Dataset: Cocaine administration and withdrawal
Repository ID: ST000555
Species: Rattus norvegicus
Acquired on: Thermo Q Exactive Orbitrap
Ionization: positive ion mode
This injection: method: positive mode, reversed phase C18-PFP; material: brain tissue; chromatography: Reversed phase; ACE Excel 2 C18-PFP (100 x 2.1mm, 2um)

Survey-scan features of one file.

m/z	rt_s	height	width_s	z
354.3	42	3.2e4	1	-
180.9	43	1.3e5	4	-
159.1	43	8.2e4	3	-
260.2	43	7.8e4	5	-
304.2	43	7.4e4	2	1
383.9	43	6.9e4	3	-
352.9	43	6.5e4	3	-
627.6	43	6.5e4	2	1
529.2	43	5.6e4	3	-
432.6	43	5.5e4	2	-
284.2	43	5.4e4	2	-
359.0	43	5.4e4	2	-
620.1	43	4.3e4	6	-
212.8	43	4.2e4	3	-
489.8	43	4.2e4	2	1
270.9	43	4.0e4	5	-
301.6	43	3.9e4	6	-
223.2	43	3.8e4	3	-
636.6	43	3.7e4	2	-
529.9	43	1.3e5	2	1
282.2	43	1.2e5	2	-
187.2	43	9.9e4	4	-
197.0	43	9.2e4	3	-
522.6	43	9.2e4	3	1
528.8	43	5.1e4	4	-
620.6	43	4.7e4	2	1
403.0	43	4.7e4	2	-
774.5	43	4.6e4	4	1
129.2	43	4.5e4	2	-
262.1	43	4.0e4	3	-
423.0	43	2.9e4	2	-
195.9	44	9.7e4	2	-
880.5	44	9.7e4	2	-
440.2	44	8.2e4	4	-
264.8	44	6.4e4	3	-
455.0	44	5.6e4	3	1
282.9	44	5.6e4	3	-
716.0	44	2.8e4	2	-
701.9	44	1.2e5	3	1
175.2	44	9.3e4	3	-
